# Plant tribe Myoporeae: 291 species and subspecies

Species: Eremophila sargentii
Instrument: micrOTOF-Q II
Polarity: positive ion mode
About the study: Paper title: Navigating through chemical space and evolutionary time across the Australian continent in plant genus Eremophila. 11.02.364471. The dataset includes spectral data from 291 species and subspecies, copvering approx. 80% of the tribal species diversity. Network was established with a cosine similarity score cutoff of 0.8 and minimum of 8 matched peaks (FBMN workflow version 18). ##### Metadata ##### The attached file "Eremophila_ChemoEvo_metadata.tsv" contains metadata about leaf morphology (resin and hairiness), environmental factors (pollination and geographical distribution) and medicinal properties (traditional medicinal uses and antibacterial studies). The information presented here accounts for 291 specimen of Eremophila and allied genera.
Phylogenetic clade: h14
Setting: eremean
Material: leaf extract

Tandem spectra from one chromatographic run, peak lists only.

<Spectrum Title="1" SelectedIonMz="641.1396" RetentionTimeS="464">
<masses>177.054 339.109 178.057 303.049 321.095 163.042 303.099 195.066 325.092 204.129</masses>
<heights>1.000 0.175 0.168 0.135 0.086 0.066 0.051 0.046 0.046 0.044</heights>
</Spectrum>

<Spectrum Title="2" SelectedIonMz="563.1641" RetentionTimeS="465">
<masses>255.064 417.120 256.070 418.118 85.028 71.048 255.175 129.058 257.069</masses>
<heights>1.000 0.202 0.181 0.079 0.049 0.031 0.022 0.022 0.022</heights>
</Spectrum>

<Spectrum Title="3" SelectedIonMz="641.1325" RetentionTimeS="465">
<masses>177.055 178.059 303.051 339.104 321.094 321.149 163.043 145.027 297.075 304.043 109.040</masses>
<heights>1.000 0.136 0.113 0.107 0.096 0.040 0.031 0.029 0.028 0.027 0.026</heights>
</Spectrum>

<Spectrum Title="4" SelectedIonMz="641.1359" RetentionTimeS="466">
<masses>177.055 178.058 303.053 339.103 321.092 145.030 341.103 117.031 340.105 163.034 303.138</masses>
<heights>1.000 0.140 0.134 0.131 0.116 0.055 0.036 0.029 0.025 0.022 0.022</heights>
</Spectrum>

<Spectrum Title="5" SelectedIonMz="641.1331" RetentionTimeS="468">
<masses>177.054 303.049 339.104 178.057 321.096 322.098 145.029 303.141 206.047 195.061</masses>
<heights>1.000 0.138 0.122 0.116 0.108 0.028 0.026 0.023 0.021 0.020</heights>
</Spectrum>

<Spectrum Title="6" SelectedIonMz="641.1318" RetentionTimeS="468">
<masses>177.054 339.106 303.049 321.109 178.057 163.034 304.053 145.030 195.068 436.161 189.177</masses>
<heights>1.000 0.139 0.136 0.099 0.096 0.042 0.030 0.024 0.022 0.022 0.021</heights>
</Spectrum>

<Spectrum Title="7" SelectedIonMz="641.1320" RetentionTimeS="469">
<masses>177.054 303.047 321.101 339.104 178.056 304.051 163.043 339.185 492.004 241.111 519.055</masses>
<heights>1.000 0.174 0.128 0.117 0.070 0.040 0.035 0.035 0.027 0.026 0.022</heights>
</Spectrum>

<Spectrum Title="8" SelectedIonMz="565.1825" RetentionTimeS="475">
<masses>257.082 177.056 129.056 85.027 71.049 258.081 178.058 147.066 299.091 321.099 339.111 145.043 367.124 153.024 324.138 86.031 256.063 148.072 195.060 323.174 209.110</masses>
<heights>1.000 0.795 0.409 0.325 0.300 0.220 0.153 0.138 0.135 0.097 0.092 0.085 0.076 0.065 0.058 0.051 0.050 0.049 0.048 0.048 0.046</heights>
</Spectrum>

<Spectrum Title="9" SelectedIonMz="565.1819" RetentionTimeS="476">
<masses>257.081 177.054 85.027 129.054 71.051 258.088 147.065 339.103 419.128 299.091 367.116 323.084 281.070 340.115 86.029 178.059 349.112 145.028 403.161 323.166 259.105 403.210 203.062 322.159 307.090 420.133 269.139 69.033 153.018 195.023 282.076 317.176 263.243 300.094 322.095 514.307</masses>
<heights>1.000 0.456 0.359 0.339 0.242 0.209 0.190 0.119 0.070 0.063 0.047 0.047 0.042 0.041 0.040 0.036 0.036 0.034 0.033 0.032 0.031 0.031 0.030 0.029 0.028 0.028 0.027 0.026 0.025 0.024 0.024 0.024 0.023 0.023 0.023 0.023</heights>
</Spectrum>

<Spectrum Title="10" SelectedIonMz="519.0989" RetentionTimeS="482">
<masses>271.058 177.056 127.041 381.152 429.159 345.132 447.159 417.158 231.053 399.154 145.049 369.128 87.006 272.051 465.167 363.158 203.185 85.028 370.149 69.031 351.145 272.088 333.125 357.152 116.086 386.817 333.179 405.156 358.104 109.036 369.191 279.117 147.013 339.112 303.124 327.115</masses>
<heights>1.000 0.386 0.277 0.238 0.176 0.173 0.165 0.135 0.133 0.124 0.116 0.108 0.105 0.103 0.102 0.101 0.099 0.097 0.095 0.094 0.094 0.088 0.086 0.086 0.085 0.085 0.082 0.081 0.080 0.077 0.076 0.075 0.071 0.070 0.068 0.068</heights>
</Spectrum>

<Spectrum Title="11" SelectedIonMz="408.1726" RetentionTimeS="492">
<masses>155.070 127.040 187.064 109.028 156.072 108.042 205.069 85.025 145.051 127.072 97.024 188.064 81.033 109.061 173.074 169.090 69.032 99.043 71.049 170.073 206.078 120.076</masses>
<heights>1.000 0.194 0.170 0.141 0.126 0.095 0.074 0.066 0.064 0.054 0.051 0.048 0.044 0.042 0.040 0.039 0.037 0.036 0.034 0.032 0.031 0.031</heights>
</Spectrum>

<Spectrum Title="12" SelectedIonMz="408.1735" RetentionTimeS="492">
<masses>155.070 187.058 109.026 85.027 127.039 169.088 156.070 108.043 145.071 81.032 85.062 128.045 173.087 126.053 205.071 99.042 170.079 97.027</masses>
<heights>1.000 0.255 0.147 0.140 0.137 0.110 0.078 0.070 0.056 0.052 0.050 0.048 0.047 0.042 0.039 0.033 0.030 0.030</heights>
</Spectrum>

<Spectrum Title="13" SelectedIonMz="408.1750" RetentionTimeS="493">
<masses>155.070 127.039 187.062 156.073 85.027 109.028 169.085 108.044 145.046 97.030 81.030 187.109 99.044 109.082 188.059 252.009 126.056 103.049 205.079 100.046</masses>
<heights>1.000 0.167 0.162 0.153 0.112 0.091 0.074 0.072 0.065 0.058 0.055 0.044 0.039 0.036 0.034 0.033 0.033 0.030 0.030 0.028</heights>
</Spectrum>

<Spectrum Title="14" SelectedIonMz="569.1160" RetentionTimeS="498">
<masses>303.049 105.033 249.075 304.053 250.080 81.032 97.027 127.037 267.088 145.051 109.029 340.120 268.075</masses>
<heights>1.000 0.485 0.343 0.287 0.087 0.082 0.081 0.069 0.061 0.059 0.044 0.042 0.035</heights>
</Spectrum>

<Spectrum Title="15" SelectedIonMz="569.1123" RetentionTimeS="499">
<masses>303.050 105.034 249.074 304.054 250.082 267.075 127.038 99.040 145.047 189.064 304.165 155.047 109.037</masses>
<heights>1.000 0.546 0.333 0.118 0.065 0.059 0.051 0.050 0.045 0.036 0.036 0.035 0.032</heights>
</Spectrum>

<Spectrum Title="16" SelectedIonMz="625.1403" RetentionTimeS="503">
<masses>177.054 287.047 339.112 145.024 178.057 321.099 340.138 179.050</masses>
<heights>1.000 0.171 0.147 0.090 0.086 0.071 0.063 0.052</heights>
</Spectrum>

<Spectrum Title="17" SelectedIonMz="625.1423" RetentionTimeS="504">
<masses>177.056 287.055 339.107 178.058 291.123 147.053 321.104 167.047 339.184</masses>
<heights>1.000 0.212 0.151 0.116 0.085 0.063 0.059 0.058 0.055</heights>
</Spectrum>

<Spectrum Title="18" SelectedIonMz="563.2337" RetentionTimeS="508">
<masses>177.055 339.106 178.064 321.099 207.137 175.072 163.955 195.059 340.120 353.048 175.160</masses>
<heights>1.000 0.173 0.112 0.076 0.072 0.028 0.028 0.026 0.024 0.024 0.023</heights>
</Spectrum>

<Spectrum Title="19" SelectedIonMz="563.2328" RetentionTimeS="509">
<masses>177.056 339.109 178.058 321.092 145.027 195.066 340.120 127.032 207.148 261.063 337.171 480.685</masses>
<heights>1.000 0.261 0.181 0.090 0.082 0.059 0.055 0.050 0.047 0.040 0.038 0.037</heights>
</Spectrum>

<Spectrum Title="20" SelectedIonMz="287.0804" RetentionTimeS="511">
<masses>183.028 168.006 131.049 184.031 183.156 186.011 165.022 169.001 173.071 132.051 140.009</masses>
<heights>1.000 0.397 0.125 0.089 0.051 0.050 0.043 0.041 0.038 0.035 0.034</heights>
</Spectrum>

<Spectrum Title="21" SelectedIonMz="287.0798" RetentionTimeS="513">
<masses>183.031 168.005 131.045 184.034 103.055 169.005 272.065 132.053 186.027 245.058 104.076 107.046 181.023</masses>
<heights>1.000 0.642 0.224 0.091 0.090 0.060 0.047 0.043 0.041 0.033 0.030 0.030 0.029</heights>
</Spectrum>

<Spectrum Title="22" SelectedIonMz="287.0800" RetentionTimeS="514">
<masses>183.029 168.005 131.048 184.031 183.112 183.141 132.053 103.054 91.056 169.018 272.103 107.048</masses>
<heights>1.000 0.365 0.121 0.103 0.039 0.035 0.034 0.029 0.025 0.025 0.025 0.024</heights>
</Spectrum>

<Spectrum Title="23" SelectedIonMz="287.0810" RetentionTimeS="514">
<masses>183.029 168.006 131.050 103.055 184.034 169.005 139.003 246.061 170.002 239.154 181.045 207.184</masses>
<heights>1.000 0.418 0.184 0.075 0.068 0.049 0.036 0.030 0.026 0.025 0.022 0.022</heights>
</Spectrum>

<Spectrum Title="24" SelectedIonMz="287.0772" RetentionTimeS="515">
<masses>183.030 168.007 131.050 173.060 184.038 105.037 169.006 184.074 271.076 133.098 55.996 185.031 255.064</masses>
<heights>1.000 0.547 0.200 0.074 0.066 0.058 0.057 0.045 0.043 0.042 0.041 0.040 0.040</heights>
</Spectrum>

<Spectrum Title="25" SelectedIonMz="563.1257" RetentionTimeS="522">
<masses>315.087 316.089 177.058 127.041 357.098 315.179 340.109 162.045 317.098</masses>
<heights>1.000 0.325 0.081 0.071 0.067 0.052 0.046 0.042 0.042</heights>
</Spectrum>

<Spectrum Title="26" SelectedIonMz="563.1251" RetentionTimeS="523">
<masses>315.085 316.089 177.057 317.096 128.067 177.102 353.082 295.071 327.206</masses>
<heights>1.000 0.171 0.087 0.037 0.028 0.024 0.024 0.023 0.023</heights>
</Spectrum>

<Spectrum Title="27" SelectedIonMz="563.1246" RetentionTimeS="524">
<masses>315.087 316.090 317.091 177.070 519.132 127.045</masses>
<heights>1.000 0.248 0.050 0.046 0.041 0.027</heights>
</Spectrum>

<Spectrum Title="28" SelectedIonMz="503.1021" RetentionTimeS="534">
<masses>255.065 256.062 203.177 257.065 164.141 105.063 204.179</masses>
<heights>1.000 0.240 0.212 0.063 0.053 0.052 0.051</heights>
</Spectrum>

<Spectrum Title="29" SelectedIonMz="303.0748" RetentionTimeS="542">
<masses>183.027 168.007 147.046 184.026 140.009 159.032 148.047 185.031</masses>
<heights>1.000 0.341 0.203 0.081 0.076 0.061 0.057 0.053</heights>
</Spectrum>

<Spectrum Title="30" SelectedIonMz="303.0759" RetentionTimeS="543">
<masses>183.028 168.004 147.047 184.036 169.024 119.054 129.066 166.990 186.015</masses>
<heights>1.000 0.283 0.175 0.156 0.039 0.030 0.029 0.028 0.027</heights>
</Spectrum>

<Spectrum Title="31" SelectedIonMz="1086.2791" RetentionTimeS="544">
<masses>535.143 536.146 287.093 536.215 552.158 537.143 373.236 517.182 291.115</masses>
<heights>1.000 0.305 0.199 0.146 0.100 0.064 0.061 0.061 0.049</heights>
</Spectrum>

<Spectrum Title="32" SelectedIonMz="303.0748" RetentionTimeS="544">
<masses>183.029 168.005 147.043 184.032 169.012 119.048 107.049</masses>
<heights>1.000 0.324 0.136 0.071 0.032 0.028 0.022</heights>
</Spectrum>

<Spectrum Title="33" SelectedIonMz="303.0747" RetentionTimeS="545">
<masses>183.029 168.005 147.043 184.034 169.010 119.048</masses>
<heights>1.000 0.377 0.182 0.101 0.038 0.038</heights>
</Spectrum>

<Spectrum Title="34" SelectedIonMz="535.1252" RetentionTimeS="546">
<masses>287.092 288.092 127.037 159.027 183.023 85.027 145.049 97.023 109.039 285.077 231.049</masses>
<heights>1.000 0.206 0.115 0.083 0.037 0.033 0.032 0.029 0.027 0.026 0.021</heights>
</Spectrum>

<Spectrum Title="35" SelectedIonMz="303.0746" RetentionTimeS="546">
<masses>183.029 168.005 147.043 184.032 169.011 119.049</masses>
<heights>1.000 0.366 0.152 0.103 0.033 0.024</heights>
</Spectrum>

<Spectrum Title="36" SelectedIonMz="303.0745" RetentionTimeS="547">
<masses>183.029 168.005 147.044 184.031 119.050 186.014 169.010</masses>
<heights>1.000 0.302 0.130 0.086 0.031 0.021 0.021</heights>
</Spectrum>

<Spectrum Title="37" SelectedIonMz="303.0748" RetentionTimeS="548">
<masses>183.029 168.004 147.043 184.030 119.049 169.008</masses>
<heights>1.000 0.350 0.130 0.083 0.035 0.031</heights>
</Spectrum>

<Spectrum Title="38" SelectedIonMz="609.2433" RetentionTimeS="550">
<masses>177.053 339.095 178.056 321.100 253.140 340.189 285.065 302.097 169.085 340.132 195.074 321.171</masses>
<heights>1.000 0.225 0.161 0.136 0.101 0.077 0.061 0.056 0.054 0.051 0.050 0.050</heights>
</Spectrum>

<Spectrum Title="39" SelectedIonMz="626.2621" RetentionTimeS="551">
<masses>177.054 339.102 178.055 321.108 372.259 340.111 253.138</masses>
<heights>1.000 0.192 0.153 0.081 0.061 0.054 0.047</heights>
</Spectrum>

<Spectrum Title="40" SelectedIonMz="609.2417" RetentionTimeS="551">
<masses>177.055 178.056 339.106 340.162 285.074 253.145 321.089 315.154 271.054</masses>
<heights>1.000 0.245 0.143 0.068 0.062 0.057 0.054 0.050 0.048</heights>
</Spectrum>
